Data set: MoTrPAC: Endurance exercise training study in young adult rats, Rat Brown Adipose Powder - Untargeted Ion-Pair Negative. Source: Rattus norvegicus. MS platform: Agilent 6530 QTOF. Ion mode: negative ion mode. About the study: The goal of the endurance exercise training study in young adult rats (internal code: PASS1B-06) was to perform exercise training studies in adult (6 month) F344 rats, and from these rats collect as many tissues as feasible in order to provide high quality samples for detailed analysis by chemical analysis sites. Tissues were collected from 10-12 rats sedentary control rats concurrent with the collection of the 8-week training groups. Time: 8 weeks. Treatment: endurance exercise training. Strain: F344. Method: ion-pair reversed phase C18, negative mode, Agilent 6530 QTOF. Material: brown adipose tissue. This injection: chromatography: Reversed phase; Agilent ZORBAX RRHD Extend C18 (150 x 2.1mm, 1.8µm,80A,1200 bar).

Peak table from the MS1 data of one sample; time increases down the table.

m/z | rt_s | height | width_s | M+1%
756.223 | 873 | 6.8e3 | 5 | -
295.217 | 873 | 6.0e3 | 5 | -
841.198 | 873 | 5.0e3 | 5 | -
671.250 | 873 | 5.0e3 | 5 | 25
926.172 | 873 | 4.1e3 | 5 | -
1096.118 | 873 | 3.7e3 | 5 | -
1122.974 | 873 | 3.0e3 | 5 | -
611.358 | 874 | 9.8e3 | 6 | 26
809.572 | 874 | 5.2e3 | 20 | -
529.271 | 874 | 3.5e3 | 5 | -
283.253 | 874 | 3.0e3 | 11 | -
696.335 | 874 | 2.6e3 | 5 | -
526.298 | 874 | 2.4e3 | 4 | -
494.316 | 875 | 3.5e3 | 16 | -
310.169 | 875 | 3.0e3 | 4 | -
974.257 | 875 | 2.4e3 | 10 | -
993.992 | 875 | 2.2e3 | 10 | -
905.985 | 876 | 6.8e3 | 10 | 35
529.314 | 876 | 6.7e3 | 5 | -
1075.967 | 876 | 3.6e3 | 14 | -
518.255 | 877 | 1.0e4 | 6 | -
227.195 | 877 | 9.4e3 | 6 | -
527.310 | 877 | 5.9e3 | 11 | 31
990.967 | 877 | 5.2e3 | 14 | -
746.448 | 877 | 4.5e3 | 6 | -
323.159 | 877 | 3.5e3 | 9 | -
937.379 | 877 | 3.1e3 | 4 | -
1138.007 | 877 | 2.4e3 | 15 | -
393.161 | 878 | 8.7e3 | 7 | 23
754.503 | 878 | 5.9e3 | 6 | -
688.205 | 878 | 4.8e3 | 6 | -
567.087 | 878 | 4.8e3 | 7 | -
652.062 | 878 | 4.5e3 | 7 | 54
553.321 | 878 | 4.2e3 | 6 | -
402.282 | 878 | 2.4e3 | 44 | -
324.165 | 878 | 2.3e3 | 11 | -
578.361 | 878 | 2.2e3 | 9 | -
985.219 | 879 | 7.6e3 | 7 | 42
611.368 | 879 | 5.4e3 | 6 | -
561.348 | 879 | 4.7e3 | 10 | -
1062.011 | 879 | 3.0e3 | 9 | -
1192.029 | 879 | 2.3e3 | 12 | -
821.020 | 880 | 8.3e3 | 7 | 32
323.165 | 880 | 5.1e3 | 6 | -
389.302 | 880 | 4.9e3 | 8 | -
1155.170 | 880 | 3.2e3 | 7 | 49
906.999 | 880 | 2.5e3 | 8 | -
432.299 | 880 | 2.4e3 | 6 | -
808.570 | 881 | 8.5e3 | 18 | -
900.237 | 881 | 8.4e3 | 8 | 46
482.113 | 881 | 5.6e3 | 7 | 42
557.413 | 881 | 5.4e3 | 6 | -
489.349 | 881 | 3.8e3 | 16 | 45
737.036 | 881 | 3.1e3 | 9 | -
570.312 | 881 | 3.1e3 | 13 | 56
199.166 | 882 | 1.0e4 | 4 | -
580.325 | 882 | 6.8e3 | 4 | 35
734.399 | 882 | 5.9e3 | 5 | -
498.253 | 882 | 4.5e3 | 7 | -
494.288 | 882 | 4.4e3 | 8 | -
647.314 | 882 | 3.6e3 | 7 | -
1000.285 | 882 | 3.3e3 | 7 | -
600.318 | 882 | 3.1e3 | 9 | -
374.159 | 882 | 2.7e3 | 5 | -
752.482 | 882 | 2.7e3 | 6 | -
494.324 | 882 | 2.7e3 | 8 | -
979.470 | 882 | 2.6e3 | 5 | -
732.292 | 882 | 2.3e3 | 7 | -
475.335 | 883 | 8.1e3 | 8 | 32
397.219 | 883 | 7.9e3 | 4 | -
808.584 | 883 | 7.4e3 | 8 | 67
603.296 | 883 | 7.1e3 | 6 | 40
555.288 | 883 | 6.8e3 | 5 | -
614.256 | 883 | 3.9e3 | 6 | -
1020.313 | 883 | 3.5e3 | 7 | 68
784.209 | 883 | 3.2e3 | 5 | -
730.603 | 883 | 2.9e3 | 14 | 58
283.259 | 883 | 2.4e3 | 8 | -
450.253 | 883 | 2.4e3 | 5 | -
974.274 | 883 | 2.2e3 | 8 | -
474.336 | 884 | 1.1e4 | 5 | -
643.277 | 884 | 8.1e3 | 6 | -
474.254 | 884 | 6.9e3 | 5 | -
789.480 | 884 | 6.7e3 | 5 | 50
953.431 | 884 | 6.3e3 | 8 | 44
477.311 | 884 | 6.1e3 | 5 | 39
931.445 | 884 | 5.6e3 | 9 | 50
803.263 | 884 | 4.5e3 | 5 | -
1038.406 | 884 | 3.7e3 | 8 | -
811.461 | 884 | 3.6e3 | 5 | -
732.244 | 885 | 4.3e3 | 4 | -
528.468 | 885 | 2.8e3 | 5 | -
579.296 | 886 | 1.1e4 | 7 | -
589.378 | 886 | 9.4e3 | 5 | -
576.320 | 886 | 5.3e3 | 5 | -
486.869 | 886 | 4.0e3 | 8 | -
571.854 | 888 | 6.5e3 | 6 | -
546.300 | 888 | 5.9e3 | 7 | -
401.898 | 888 | 4.9e3 | 8 | -
656.832 | 888 | 4.5e3 | 6 | -
253.217 | 888 | 4.5e3 | 6 | -
489.365 | 888 | 4.1e3 | 8 | 32
132.923 | 888 | 4.0e3 | 21 | -
894.945 | 888 | 3.2e3 | 6 | -
1046.348 | 888 | 3.2e3 | 6 | 46
494.332 | 888 | 2.6e3 | 14 | -
829.293 | 889 | 6.4e3 | 7 | 33
557.428 | 889 | 6.0e3 | 9 | -
496.312 | 889 | 5.3e3 | 14 | -
486.876 | 889 | 5.0e3 | 7 | -
316.922 | 889 | 3.5e3 | 7 | -
739.280 | 889 | 2.2e3 | 7 | -
580.118 | 890 | 1.1e4 | 11 | 25
609.256 | 890 | 8.9e3 | 4 | -
323.190 | 890 | 8.3e3 | 5 | -
665.095 | 890 | 7.8e3 | 14 | 37
750.072 | 890 | 5.0e3 | 10 | -
835.050 | 890 | 4.1e3 | 13 | -
298.156 | 890 | 4.0e3 | 34 | -
920.027 | 890 | 2.9e3 | 13 | -
1005.007 | 890 | 2.5e3 | 5 | 55
408.191 | 890 | 2.2e3 | 9 | -
690.299 | 891 | 1.1e4 | 6 | -
868.519 | 891 | 9.5e3 | 5 | -
670.234 | 891 | 8.4e3 | 5 | -
295.228 | 891 | 8.3e3 | 4 | -
410.237 | 891 | 6.6e3 | 4 | -
775.276 | 891 | 6.1e3 | 5 | -
818.501 | 891 | 5.5e3 | 6 | 57
755.212 | 891 | 4.9e3 | 5 | -
535.241 | 891 | 4.7e3 | 4 | -
673.358 | 891 | 4.7e3 | 10 | 45
860.254 | 891 | 4.3e3 | 5 | -
848.452 | 891 | 4.3e3 | 4 | 46
557.308 | 891 | 4.0e3 | 8 | -
471.215 | 891 | 3.9e3 | 5 | -
840.188 | 891 | 3.6e3 | 5 | -
484.340 | 891 | 3.3e3 | 5 | -
843.313 | 891 | 3.0e3 | 9 | -
620.219 | 891 | 2.7e3 | 4 | -
725.260 | 891 | 2.6e3 | 5 | -
925.165 | 891 | 2.4e3 | 4 | -
903.478 | 891 | 2.2e3 | 4 | -
826.469 | 892 | 7.9e3 | 5 | 46
669.297 | 892 | 7.0e3 | 7 | 45
557.385 | 892 | 6.5e3 | 5 | 35
645.308 | 892 | 5.5e3 | 5 | -
976.306 | 892 | 5.1e3 | 7 | 57
378.157 | 892 | 3.9e3 | 4 | -
933.431 | 892 | 2.3e3 | 5 | -
561.256 | 893 | 1.2e4 | 5 | 32
1019.610 | 893 | 6.9e3 | 4 | 72
407.188 | 893 | 6.3e3 | 11 | -
592.252 | 893 | 5.8e3 | 6 | 34
802.472 | 893 | 4.9e3 | 5 | 38
1124.653 | 893 | 4.3e3 | 4 | -
758.335 | 893 | 3.1e3 | 9 | -
412.163 | 893 | 2.8e3 | 11 | -
585.338 | 893 | 2.7e3 | 14 | -
461.290 | 893 | 2.6e3 | 5 | -
1074.637 | 893 | 2.3e3 | 4 | -
415.355 | 893 | 2.2e3 | 7 | -
531.348 | 894 | 1.2e4 | 4 | 27
1100.655 | 894 | 1.1e4 | 4 | 51
836.254 | 894 | 1.1e4 | 6 | 34
588.314 | 894 | 8.3e3 | 6 | 26
929.495 | 894 | 8.3e3 | 6 | 43
297.244 | 894 | 7.2e3 | 7 | 17
921.231 | 894 | 6.4e3 | 5 | 43
660.351 | 894 | 6.3e3 | 5 | -
503.335 | 894 | 5.9e3 | 6 | -
1185.632 | 894 | 5.5e3 | 4 | -
646.234 | 894 | 4.6e3 | 6 | -
1006.209 | 894 | 4.1e3 | 5 | -
1014.473 | 894 | 4.0e3 | 6 | 55
830.512 | 894 | 3.5e3 | 5 | 68
829.524 | 894 | 3.4e3 | 7 | -
731.211 | 894 | 3.0e3 | 5 | -
1085.663 | 894 | 2.8e3 | 4 | -
664.327 | 894 | 2.6e3 | 4 | -
1091.188 | 894 | 2.6e3 | 4 | -
1099.451 | 894 | 2.4e3 | 5 | 57
459.345 | 894 | 2.3e3 | 5 | -
673.288 | 894 | 2.3e3 | 6 | -
225.186 | 895 | 3.6e3 | 8 | -
639.411 | 895 | 2.6e3 | 6 | -
467.311 | 895 | 2.6e3 | 4 | -
609.256 | 896 | 9.5e3 | 5 | 35
411.165 | 896 | 8.6e3 | 11 | -
303.233 | 896 | 8.4e3 | 6 | 21
594.303 | 896 | 7.2e3 | 6 | 38
892.518 | 896 | 6.3e3 | 5 | 50
573.321 | 896 | 5.7e3 | 4 | 35
651.376 | 896 | 5.5e3 | 9 | 49
367.217 | 896 | 5.3e3 | 5 | -
835.513 | 896 | 4.7e3 | 4 | 51
435.211 | 896 | 4.3e3 | 4 | -
850.469 | 896 | 4.2e3 | 4 | -
506.350 | 896 | 3.8e3 | 5 | -
694.235 | 896 | 3.6e3 | 10 | -
